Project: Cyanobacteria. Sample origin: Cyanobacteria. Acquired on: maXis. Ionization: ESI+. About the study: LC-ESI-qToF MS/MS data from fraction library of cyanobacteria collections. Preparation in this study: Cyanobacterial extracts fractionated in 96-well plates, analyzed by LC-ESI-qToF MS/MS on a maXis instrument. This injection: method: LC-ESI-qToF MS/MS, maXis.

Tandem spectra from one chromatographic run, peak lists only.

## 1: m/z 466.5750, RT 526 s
367.242/100
231.149/73
464.526/72
225.195/71
314.099/64
397.116/62
282.085/61
411.250/61
239.153/56
302.170/56

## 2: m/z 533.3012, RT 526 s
515.246/100
516.245/97
500.227/55
531.313/30
485.198/29
518.239/29
531.396/28
488.204/24
188.111/21
373.186/21

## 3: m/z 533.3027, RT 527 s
515.242/100
516.244/29
500.222/19
505.259/14
517.254/9
487.249/7
456.232/7
471.257/5
488.247/5
531.355/5

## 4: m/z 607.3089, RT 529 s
605.432/100
547.230/40
548.235/27
534.236/27
475.218/26
337.306/25
604.416/24
313.274/20
339.280/19
603.434/18

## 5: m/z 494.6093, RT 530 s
466.250/100
283.190/97
456.215/90
393.243/84
260.169/79
220.926/78
242.910/72
270.308/70
343.895/64
448.305/63

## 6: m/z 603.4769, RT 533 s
347.218/100
601.388/54
279.191/45
348.223/37
226.952/34
547.230/32
596.326/30
158.060/26
219.082/26
123.117/24

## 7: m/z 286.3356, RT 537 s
284.293/100
268.302/20
220.929/15
105.070/10
250.159/9
125.093/8
255.249/8
234.151/8
181.168/7
185.189/7

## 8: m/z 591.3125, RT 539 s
531.236/100
532.243/56
534.252/55
225.072/49
460.221/46
308.286/42
588.382/41
571.372/33
279.196/31
587.477/31

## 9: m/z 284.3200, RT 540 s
282.280/100
191.839/97
98.060/88
267.815/85
125.092/80
179.985/80
116.110/78
130.121/78
137.137/74
268.728/74

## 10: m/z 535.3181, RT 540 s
533.255/100
515.236/72
447.216/58
507.276/52
435.250/46
448.224/46
533.328/31
471.264/29
477.259/29
507.217/28

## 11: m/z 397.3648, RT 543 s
395.275/100
193.061/48
262.942/45
125.137/45
303.184/45
315.147/45
331.969/44
286.305/41
287.094/40
378.343/37

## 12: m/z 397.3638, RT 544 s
353.868/100
288.293/91
347.117/87
395.266/87
359.309/84
363.209/84
133.064/82
294.140/82
170.095/78
327.216/78

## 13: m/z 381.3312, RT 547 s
378.804/100
149.087/74
314.833/64
223.900/61
379.304/61
248.127/59
313.200/59
379.214/59
97.102/58
155.179/57

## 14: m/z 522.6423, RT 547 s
275.203/100
520.245/76
261.917/60
276.204/53
256.914/51
162.951/49
381.303/49
215.138/48
498.891/48
520.321/47

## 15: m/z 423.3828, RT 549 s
389.178/100
346.865/94
413.837/86
370.037/82
353.161/80
359.245/80
421.307/76
251.316/74
257.093/74
356.884/74

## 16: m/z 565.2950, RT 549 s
537.247/100
521.254/94
503.242/83
421.240/49
391.198/47
406.224/41
563.418/39
492.212/38
522.261/36
505.216/35

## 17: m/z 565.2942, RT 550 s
503.244/100
226.957/89
362.928/88
294.936/80
263.198/77
505.240/75
521.249/68
420.225/65
504.240/65
309.236/59

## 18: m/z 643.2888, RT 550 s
525.224/100
547.175/80
593.170/80
226.951/78
627.223/69
597.295/68
486.243/66
521.141/66
521.236/66
387.209/63

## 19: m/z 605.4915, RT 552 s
603.425/100
349.234/35
591.454/24
279.195/22
336.925/22
500.360/22
257.199/21
454.703/19
200.944/19
301.213/19

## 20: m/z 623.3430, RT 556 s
545.254/100
573.244/51
606.286/47
564.269/45
591.261/39
546.259/37
503.251/32
535.270/26
574.248/25
486.867/23

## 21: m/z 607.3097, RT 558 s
605.441/100
547.233/96
548.226/70
226.956/55
549.244/40
467.210/40
547.681/40
265.145/35
288.191/35
349.192/34

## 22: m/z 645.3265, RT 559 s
642.292/100
596.236/69
586.248/54
455.300/48
362.931/48
579.367/48
613.240/47
443.245/44
585.251/44
603.080/44

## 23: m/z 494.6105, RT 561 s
226.948/100
288.922/61
492.552/36
270.313/36
353.127/29
385.236/28
466.240/27
222.755/26
158.970/26
292.911/26

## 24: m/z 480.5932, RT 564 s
478.336/100
446.082/76
171.111/72
452.252/68
262.923/66
220.936/63
353.085/63
461.111/62
381.299/61
443.438/61

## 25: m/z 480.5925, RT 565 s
313.171/100
371.165/100
453.095/96
241.207/94
350.908/92
228.274/90
419.348/88
242.287/86
296.153/86
452.235/86

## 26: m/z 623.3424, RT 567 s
545.255/100
574.256/56
605.277/45
263.122/44
352.893/42
564.263/40
606.272/36
362.924/32
546.250/31
573.249/31

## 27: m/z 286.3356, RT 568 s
284.297/100
220.938/37
180.071/25
256.924/23
209.190/21
202.895/20
268.299/20
241.118/20
217.130/19
121.059/19

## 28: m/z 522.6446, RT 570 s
520.245/100
520.583/67
409.325/59
275.193/48
255.134/33
235.135/33
265.184/32
254.137/31
384.964/31
305.013/29

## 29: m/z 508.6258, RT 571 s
506.264/100
306.900/37
371.323/36
506.569/29
474.318/24
470.296/23
379.264/22
125.134/21
466.501/21
224.123/21

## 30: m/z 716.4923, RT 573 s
432.232/100
226.952/69
714.808/66
708.331/62
714.494/62
141.055/61
162.113/61
307.914/60
442.872/59
441.858/57
